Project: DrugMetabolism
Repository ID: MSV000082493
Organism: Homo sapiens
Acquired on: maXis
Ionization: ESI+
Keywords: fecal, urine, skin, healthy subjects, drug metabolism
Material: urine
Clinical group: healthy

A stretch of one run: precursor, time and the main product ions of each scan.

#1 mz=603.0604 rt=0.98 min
178.9975 | 11
196.9862 | 31
208.0285 | 13
214.0138 | 62
218.0414 | 100
218.9683 | 65
219.0451 | 28
219.9783 | 14
223.1078 | 17
252.0188 | 12
270.0258 | 42
349.9879 | 9
388.0188 | 11
407.9990 | 9
414.0263 | 11
426.0123 | 14
429.0569 | 33
444.0241 | 30
447.0283 | 10
447.0705 | 90
447.9936 | 12
448.0721 | 13

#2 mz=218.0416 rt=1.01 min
100.0735 | 12
126.0867 | 6
139.0016 | 8
194.9459 | 5
200.0934 | 10
218.0444 | 100

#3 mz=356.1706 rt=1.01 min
83.0129 | 4
140.9850 | 7
145.0492 | 15
153.0499 | 9
155.1154 | 6
178.9216 | 4
181.0719 | 12
184.0687 | 5
191.9947 | 7
204.1253 | 12
223.1225 | 8
231.0192 | 6
232.8810 | 5
236.0130 | 7
240.9943 | 4
247.0806 | 8
259.0735 | 6
272.9979 | 6
293.0878 | 4
309.0291 | 5
335.0173 | 10
356.1693 | 100

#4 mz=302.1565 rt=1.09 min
85.0234 | 7
113.0541 | 5
127.0543 | 2
129.0499 | 9
141.0143 | 2
141.0492 | 4
159.0627 | 2
181.0914 | 2
181.9911 | 2
186.1163 | 2
197.0802 | 11
197.9334 | 2
204.0590 | 2
221.0639 | 2
225.0783 | 10
238.0526 | 2
243.0381 | 2
243.0898 | 5
254.9099 | 2
254.9834 | 2
302.1600 | 100

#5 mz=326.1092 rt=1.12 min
113.0494 | 7
134.0029 | 10
134.0302 | 7
134.0570 | 76
135.0592 | 21
141.0163 | 9
148.0589 | 17
176.0668 | 15
194.0664 | 61
200.0349 | 7
228.0655 | 8
230.0804 | 10
246.0758 | 7
274.0631 | 11
275.0844 | 8
292.0852 | 10
296.1039 | 8
302.9432 | 8
307.0189 | 7
310.0937 | 100
311.0976 | 19
326.1073 | 40

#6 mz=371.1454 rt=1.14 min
90.9427 | 6
134.0560 | 16
159.0256 | 8
160.0774 | 25
176.0728 | 7
178.0837 | 100
179.0833 | 9
181.0564 | 8
197.0412 | 7
202.0948 | 11
220.0941 | 25
221.1030 | 7
243.0847 | 8
275.1115 | 7
310.0977 | 7
318.0768 | 8
323.2266 | 7
336.1047 | 25
337.1136 | 28
354.1157 | 23
357.7331 | 7
369.0503 | 7

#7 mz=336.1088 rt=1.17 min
115.0514 | 10
143.0663 | 12
143.1016 | 8
151.0955 | 11
160.0715 | 100
161.0741 | 19
184.0692 | 11
198.9451 | 15
200.0406 | 8
201.0974 | 8
218.0695 | 11
220.9002 | 13
234.8725 | 10
255.0342 | 11
279.0942 | 12
292.9441 | 8
294.8303 | 9
296.0001 | 9
321.1158 | 11
332.0104 | 9
336.1131 | 52

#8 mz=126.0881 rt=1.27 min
81.0262 | 2
84.9544 | 12
98.0550 | 3
99.0334 | 2
126.0884 | 100

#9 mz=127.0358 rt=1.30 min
84.9552 | 4
85.0214 | 1
87.0036 | 1
98.0564 | 2
99.0408 | 13
100.0272 | 1
102.9641 | 1
109.0195 | 1
110.0252 | 1
120.9808 | 1
127.0357 | 100

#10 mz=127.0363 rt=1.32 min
81.0274 | 2
84.9537 | 3
99.0391 | 19
100.0400 | 1
102.9590 | 1
107.9485 | 1
108.0439 | 1
109.0215 | 2
127.0363 | 100

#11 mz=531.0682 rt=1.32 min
188.0699 | 12
205.0962 | 10
251.0364 | 10
270.1342 | 9
282.0683 | 11
284.1077 | 17
298.0954 | 13
298.1273 | 16
330.0909 | 15
332.0874 | 11
333.0400 | 10
337.1130 | 12
350.9725 | 12
354.9287 | 9
364.0606 | 39
410.0479 | 12
411.0589 | 11
451.1078 | 100
452.1161 | 11
452.2520 | 10
453.1058 | 34
492.0487 | 14

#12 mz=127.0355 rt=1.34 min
84.9555 | 5
90.9451 | 3
99.0232 | 4
99.0392 | 15
100.0741 | 3
127.0369 | 100

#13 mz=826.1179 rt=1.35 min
188.0699 | 13
205.0960 | 27
540.0068 | 4
622.0303 | 100
623.0306 | 19

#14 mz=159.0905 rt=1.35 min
78.9922 | 5
83.0467 | 5
85.0659 | 7
88.0226 | 8
88.9288 | 5
98.9850 | 6
106.9881 | 7
113.0571 | 14
118.0586 | 4
124.9995 | 5
130.0629 | 6
131.0648 | 5
132.0777 | 37
146.9622 | 5
159.0878 | 100

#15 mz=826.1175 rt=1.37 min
188.0666 | 11
205.0947 | 17
206.1021 | 4
622.0276 | 100
623.0309 | 15

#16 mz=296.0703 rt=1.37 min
88.0371 | 4
114.0559 | 5
130.0479 | 46
131.0557 | 6
167.0263 | 100
168.0286 | 11
169.0156 | 5
170.0627 | 6
181.1185 | 5
182.0309 | 5
189.0425 | 8
198.0443 | 4
204.9717 | 3
207.0602 | 4
217.9374 | 4
221.0562 | 4
253.0383 | 4
254.0107 | 3
268.9274 | 3
290.8860 | 5
291.0975 | 9
296.0695 | 21

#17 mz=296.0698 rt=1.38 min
88.0322 | 7
130.0477 | 31
136.0751 | 3
167.0264 | 100
167.0892 | 3
168.0260 | 12
187.1072 | 3
197.0626 | 3
213.0082 | 3
247.1284 | 3
268.9347 | 3
279.1254 | 3
296.0694 | 13

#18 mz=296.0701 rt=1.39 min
84.0353 | 3
114.0614 | 4
130.0471 | 65
131.0590 | 4
135.0554 | 4
167.0256 | 100
168.0262 | 13
197.0643 | 6
215.1045 | 4
232.0217 | 4
239.9718 | 3
258.9601 | 3
291.1293 | 3
294.1158 | 5
296.0719 | 13

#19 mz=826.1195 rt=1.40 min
156.1026 | 3
188.0686 | 14
189.0670 | 5
205.0960 | 37
227.0796 | 5
622.0267 | 100
623.0311 | 15
624.0262 | 4

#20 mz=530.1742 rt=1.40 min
132.0768 | 4
146.0570 | 17
159.0896 | 4
170.0596 | 4
188.0676 | 95
188.1905 | 7
189.0754 | 13
205.0969 | 100
206.0970 | 19
227.0773 | 4
246.0063 | 4
284.1060 | 4
298.1028 | 6
299.1265 | 5
306.0629 | 4
334.0357 | 7
364.0599 | 4
402.0836 | 5
429.9276 | 4
453.1096 | 4
466.1166 | 5
484.0473 | 5

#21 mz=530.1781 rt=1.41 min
116.0648 | 4
132.0761 | 7
145.0865 | 5
146.0589 | 11
159.0874 | 4
167.0217 | 3
181.0985 | 4
188.0426 | 5
188.0702 | 100
189.0725 | 20
190.0705 | 3
205.0586 | 3
205.0952 | 87
206.0977 | 16
211.0851 | 4
305.9858 | 4
330.0994 | 3
337.0989 | 4
390.2488 | 3
428.9811 | 4

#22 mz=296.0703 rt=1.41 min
84.0419 | 4
88.0335 | 7
101.0924 | 4
129.8896 | 3
130.0459 | 16
131.0504 | 4
134.0468 | 4
136.0681 | 4
166.0829 | 4
167.0263 | 100
168.0341 | 6
169.0211 | 6
196.1208 | 3
197.0655 | 12
198.0661 | 3
206.9883 | 4
271.0041 | 4
271.0305 | 4
282.0416 | 3
296.0697 | 18

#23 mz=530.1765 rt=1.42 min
146.0601 | 6
150.0519 | 5
159.0876 | 4
188.0695 | 79
189.0753 | 14
205.0955 | 100
206.1007 | 20
405.1102 | 5
466.0596 | 3

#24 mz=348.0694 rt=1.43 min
156.1055 | 3
169.9905 | 5
172.0348 | 97
173.0322 | 9
189.0489 | 4
189.0912 | 6
190.0441 | 4
199.0206 | 7
199.9740 | 4
201.0877 | 7
222.1042 | 4
244.9958 | 8
263.0073 | 6
281.7833 | 3
291.0706 | 3
300.2406 | 4
301.0036 | 4
302.0629 | 4
346.1821 | 4
346.2364 | 4
348.0707 | 100

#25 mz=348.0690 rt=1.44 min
132.0311 | 4
156.0353 | 9
159.0274 | 5
172.0356 | 88
173.0439 | 12
180.0154 | 5
181.9883 | 5
189.0818 | 4
199.0205 | 13
200.0231 | 6
205.0415 | 5
230.0216 | 5
235.0180 | 4
265.1350 | 4
277.0418 | 11
283.0438 | 7
319.0568 | 6
319.0905 | 5
346.2209 | 8
348.0710 | 100

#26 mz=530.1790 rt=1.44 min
83.0175 | 6
132.0778 | 4
142.0677 | 5
146.0569 | 6
188.0711 | 51
189.0735 | 14
203.0644 | 4
205.0965 | 100
206.0984 | 13
252.9012 | 4
281.0539 | 4
284.1225 | 5
291.0798 | 4
305.9958 | 6
306.0469 | 4
320.0636 | 4
337.0969 | 5
348.0762 | 6
366.0608 | 4
431.9532 | 4
452.0334 | 5
504.9713 | 4

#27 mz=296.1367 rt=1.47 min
88.0304 | 8
100.0759 | 7
129.0532 | 8
130.0466 | 29
147.0224 | 7
147.0632 | 6
150.0763 | 85
151.0773 | 7
167.0265 | 26
168.0269 | 8
179.1391 | 10
197.0688 | 30
198.0122 | 7
201.0902 | 8
208.0170 | 8
232.0926 | 7
234.0637 | 7
256.9929 | 7
266.9831 | 8
278.0706 | 9
294.0993 | 12
296.1334 | 100

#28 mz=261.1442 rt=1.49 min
84.0374 | 17
86.0904 | 52
98.0572 | 14
130.0495 | 18
131.0497 | 7
132.0983 | 100
133.1013 | 5
164.0319 | 5
164.9150 | 5
168.0396 | 5
177.0292 | 8
193.9763 | 6
198.1090 | 39
199.0899 | 8
199.9919 | 6
200.9998 | 8
215.1364 | 5
236.9430 | 8
239.0217 | 6
244.1145 | 50
245.1260 | 12
261.1466 | 83

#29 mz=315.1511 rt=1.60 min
105.0261 | 6
120.0407 | 13
148.0724 | 7
149.0562 | 100
150.0629 | 12
190.9917 | 7
206.1160 | 9
211.0518 | 7
219.0586 | 5
252.1294 | 5
253.2443 | 6
269.1471 | 38
274.0464 | 5
274.9142 | 6
282.0887 | 5
285.0956 | 12
297.1427 | 6
310.9689 | 5

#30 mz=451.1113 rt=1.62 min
181.0696 | 4
238.1051 | 6
239.1519 | 3
252.1150 | 5
282.0848 | 4
284.0383 | 3
284.1035 | 100
285.1108 | 27
298.1599 | 4
299.1262 | 73
300.1330 | 11
301.1279 | 6
330.0915 | 33
331.0854 | 6
373.1447 | 3
451.1126 | 88
